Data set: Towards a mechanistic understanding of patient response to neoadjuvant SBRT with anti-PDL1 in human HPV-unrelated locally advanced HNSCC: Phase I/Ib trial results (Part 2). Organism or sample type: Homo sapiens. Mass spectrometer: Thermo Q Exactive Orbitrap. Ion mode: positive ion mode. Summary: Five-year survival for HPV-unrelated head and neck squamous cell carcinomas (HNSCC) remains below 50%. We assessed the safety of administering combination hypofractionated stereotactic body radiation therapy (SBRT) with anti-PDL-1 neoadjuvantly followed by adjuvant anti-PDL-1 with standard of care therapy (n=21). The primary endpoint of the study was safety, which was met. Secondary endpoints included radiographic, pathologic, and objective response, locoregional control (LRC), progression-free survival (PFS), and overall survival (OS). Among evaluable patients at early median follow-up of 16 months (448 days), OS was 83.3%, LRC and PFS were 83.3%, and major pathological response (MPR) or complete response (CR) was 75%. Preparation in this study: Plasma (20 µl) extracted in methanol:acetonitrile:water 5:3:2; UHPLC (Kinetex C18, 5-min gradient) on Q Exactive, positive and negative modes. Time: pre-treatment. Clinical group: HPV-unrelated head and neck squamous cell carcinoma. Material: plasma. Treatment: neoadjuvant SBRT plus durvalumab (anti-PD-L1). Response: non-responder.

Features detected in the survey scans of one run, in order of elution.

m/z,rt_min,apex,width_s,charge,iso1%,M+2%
72.068,3.04,1.3e4,4,-,-,-
228.196,3.04,1.3e4,11,1,19,-
117.066,3.04,1.3e4,1,-,-,-
152.082,3.04,1.2e4,4,-,-,-
110.071,3.04,1.2e4,4,-,-,-
100.039,3.04,1.2e4,4,-,-,-
96.056,3.04,1.1e4,3,-,-,-
108.056,3.04,1.1e4,3,-,-,-
120.056,3.04,1.0e4,5,-,-,-
824.556,3.04,8.5e3,5,-,-,-
137.082,3.04,8.4e3,4,-,-,-
85.076,3.04,8.1e3,4,-,-,-
96.068,3.04,7.2e3,4,-,-,-
76.039,3.04,6.5e3,4,-,-,-
98.047,3.04,6.3e3,3,-,-,-
218.103,3.04,6.2e3,3,-,-,-
135.079,3.04,5.9e3,4,-,-,-
107.060,3.04,5.5e3,4,-,-,-
139.074,3.04,5.3e3,3,-,-,-
131.081,3.04,5.3e3,4,-,-,-
87.055,3.04,5.3e3,4,-,-,-
159.076,3.04,4.9e3,5,-,-,-
118.050,3.04,4.7e3,3,-,-,-
121.063,3.04,4.3e3,4,-,-,-
111.055,3.04,4.0e3,3,-,-,-
126.066,3.04,3.7e3,4,-,-,-
112.063,3.04,3.4e3,4,-,-,-
94.052,3.04,3.3e3,3,-,-,-
151.097,3.04,3.3e3,5,-,-,-
102.055,3.04,3.1e3,7,-,-,-
564.431,3.04,3.0e3,2,-,-,-
153.090,3.04,2.8e3,4,-,-,-
129.066,3.04,2.7e3,5,-,-,-
858.597,3.04,2.2e3,6,-,-,-
114.066,3.04,2.2e3,5,-,-,-
116.082,3.04,1.9e3,5,-,-,-
796.582,3.05,7.9e3,17,1,66,-
731.541,3.05,5.3e3,10,-,-,-
103.050,3.05,4.5e3,22,-,-,-
464.313,3.05,3.9e3,10,-,-,-
778.535,3.05,3.7e3,26,-,-,-
130.086,3.05,3.0e3,5,-,-,-
743.068,3.05,2.3e3,9,-,-,-
192.138,3.05,2.1e3,20,-,-,-
666.602,3.05,2.0e3,4,-,-,-
746.602,3.05,1.7e3,4,-,-,-
125.107,3.05,1.5e3,4,-,-,-
725.556,3.06,3.1e4,17,1,41,13
702.562,3.06,8.8e3,8,-,-,-
183.010,3.06,8.6e3,78,-,-,-
793.556,3.06,5.1e3,7,-,-,-
723.541,3.06,3.4e3,9,-,-,-
172.152,3.06,3.1e3,17,-,-,-
584.472,3.06,2.9e3,8,-,-,-
808.075,3.06,2.9e3,17,1,77,-
364.342,3.06,2.8e3,5,-,-,-
209.153,3.06,2.4e3,3,-,-,-
818.566,3.06,2.3e3,4,-,-,-
285.334,3.06,2.3e3,7,-,-,-
123.971,3.06,1.2e4,9,-,-,-
187.126,3.06,3.2e3,7,-,-,-
112.021,3.06,2.6e3,10,-,-,-
162.907,3.06,2.5e3,18,-,-,-
137.107,3.06,1.2e3,5,-,-,-
80.948,3.07,9.2e4,14,-,-,-
102.091,3.07,4.7e4,42,-,-,-
121.974,3.07,3.2e4,13,-,-,-
82.945,3.07,2.8e4,12,-,-,-
525.374,3.07,2.2e4,14,1,22,-
766.573,3.07,1.6e4,10,-,-,-
104.107,3.07,1.4e4,7,-,-,-
730.538,3.07,1.3e4,11,-,-,-
96.922,3.07,6.0e3,8,-,-,-
138.906,3.07,5.7e3,7,-,-,-
866.540,3.07,5.4e3,12,-,-,-
132.035,3.07,5.0e3,11,-,-,-
540.446,3.07,4.9e3,6,-,-,-
158.964,3.07,4.6e3,7,-,-,-
143.118,3.07,4.0e3,38,-,-,-
140.904,3.07,3.9e3,4,-,-,-
199.180,3.07,3.7e3,10,-,-,-
163.001,3.07,3.4e3,13,-,-,-
779.539,3.07,3.2e3,9,-,-,-
179.933,3.07,3.1e3,6,-,-,-
785.084,3.07,2.8e3,20,-,-,-
807.068,3.07,2.7e3,9,-,-,-
766.537,3.07,2.5e3,14,-,-,-
767.069,3.07,2.3e3,8,-,-,-
770.062,3.07,2.2e3,3,-,-,-
139.050,3.07,2.1e3,8,-,-,-
717.590,3.07,2.0e3,7,-,-,-
733.613,3.07,2.0e3,3,-,-,-
401.264,3.07,1.9e3,12,-,-,-
793.592,3.07,1.8e3,6,-,-,-
185.007,3.07,1.6e3,4,-,-,-
443.333,3.07,1.5e3,5,-,-,-
546.353,3.08,2.4e4,8,1,29,-
756.553,3.08,1.7e4,14,1,53,-
496.420,3.08,5.4e3,3,-,-,-
792.553,3.08,5.2e3,9,-,-,-
770.566,3.08,5.2e3,6,2,62,-
794.059,3.08,2.0e3,5,-,-,-
227.154,3.08,2.0e3,4,-,-,-
743.573,3.08,2.0e3,4,-,-,-
773.587,3.08,1.7e3,5,-,-,-
841.527,3.08,1.5e3,6,-,-,-
140.082,3.09,9.6e4,3,-,-,-
179.093,3.09,3.3e4,3,-,-,-
71.060,3.09,1.3e4,2,-,-,-
98.071,3.09,1.1e4,3,-,-,-
227.010,3.09,3.5e3,32,-,-,-
148.935,3.09,2.2e3,5,-,-,-
425.359,3.10,2.3e3,2,-,-,-
216.923,3.10,1.9e3,5,-,-,-
103.955,3.11,1.4e5,23,-,-,-
524.370,3.11,6.9e4,18,-,-,-
339.345,3.11,1.1e4,21,-,-,-
796.525,3.11,8.3e3,6,-,-,-
256.263,3.11,5.1e3,3,-,-,-
825.559,3.11,3.9e3,17,-,-,-
752.520,3.11,3.5e3,19,-,-,-
121.023,3.11,2.4e3,5,-,-,-
568.337,3.11,2.0e3,4,-,-,-
214.180,3.11,1.9e3,18,-,-,-
184.112,3.12,2.0e3,12,-,-,-
239.149,3.12,2.0e3,9,-,-,-
364.357,3.12,1.5e3,10,-,-,-
123.941,3.12,3.6e3,6,-,-,-
213.142,3.12,1.7e3,5,-,-,-
81.045,3.13,1.4e5,2,-,-,-
140.082,3.13,8.3e4,2,1,7,-
99.055,3.13,5.2e4,3,-,-,-
179.093,3.13,2.9e4,2,-,-,-
110.071,3.13,1.2e4,2,-,-,-
72.044,3.13,8.4e3,6,-,-,-
117.066,3.13,7.7e3,7,-,-,-
218.103,3.13,6.5e3,3,-,-,-
121.063,3.13,4.6e3,3,-,-,-
177.077,3.13,3.6e3,5,-,-,-
563.428,3.13,3.3e3,3,-,-,-
84.056,3.13,2.8e3,5,-,-,-
86.060,3.13,2.3e3,14,-,-,-
394.352,3.13,2.0e3,16,-,-,-
231.251,3.13,2.0e3,17,-,-,-
135.117,3.13,2.0e3,11,-,-,-
129.958,3.13,1.7e3,10,-,-,-
195.157,3.13,1.5e3,7,-,-,-
137.096,3.14,2.5e3,16,-,-,-
112.021,3.17,2.3e3,5,-,-,-
172.103,3.17,2.2e3,18,-,-,-
753.054,3.17,1.8e3,4,-,-,-
343.788,3.17,1.4e3,6,-,-,-
110.522,3.17,1.4e3,5,-,-,-
81.045,3.18,8.6e4,4,-,-,-
98.071,3.18,2.1e4,6,-,-,-
71.060,3.18,1.6e4,6,-,-,-
380.209,3.18,5.8e3,3,-,-,-
283.263,3.18,4.6e3,3,-,-,-
139.087,3.18,2.2e3,15,-,-,-
350.326,3.18,1.5e3,5,-,-,-
338.341,3.18,4.8e4,39,-,-,-
167.101,3.18,3.0e3,9,-,-,-
225.138,3.18,2.7e3,8,-,-,-
125.107,3.18,2.5e3,5,-,-,-
228.232,3.18,2.5e3,4,-,-,-
79.021,3.18,2.3e3,21,-,-,-
144.941,3.18,1.5e3,6,-,-,-
438.378,3.19,2.6e3,10,-,-,-
91.504,3.19,1.3e3,5,-,-,-
252.195,3.20,2.1e3,7,-,-,-
70.048,3.20,1.6e3,5,-,-,-
207.124,3.20,1.6e3,5,-,-,-
520.339,3.21,3.5e5,11,1,30,4
542.321,3.21,1.2e5,11,1,27,4
105.953,3.21,7.3e4,12,-,-,-
558.295,3.21,9.2e3,5,-,-,-
767.576,3.21,8.2e3,25,-,-,-
310.310,3.21,7.5e3,3,-,-,-
866.539,3.21,4.9e3,16,1,57,-
798.539,3.21,4.2e3,7,-,-,-
212.201,3.21,3.4e3,6,-,-,-
550.628,3.21,3.1e3,23,-,-,-
120.102,3.21,3.1e3,30,-,-,-
526.347,3.21,2.9e3,9,-,-,-
706.585,3.21,2.8e3,7,-,-,-
783.068,3.21,2.7e3,7,-,-,-
610.309,3.21,2.7e3,7,-,-,-
771.573,3.21,2.6e3,7,-,-,-
602.277,3.21,2.5e3,16,-,-,-
745.591,3.21,1.9e3,6,-,-,-
98.984,3.21,1.9e3,5,-,-,-
218.978,3.21,1.8e3,3,-,-,-
144.933,3.21,1.7e3,5,-,-,-
733.614,3.21,1.5e3,6,-,-,-
103.095,3.22,2.7e3,26,-,-,-
144.113,3.22,1.2e3,4,-,-,-
797.083,3.23,2.1e3,3,-,-,-
753.053,3.23,2.7e3,4,-,-,-
753.588,3.23,2.6e3,14,-,-,-
103.075,3.23,2.2e3,8,-,-,-
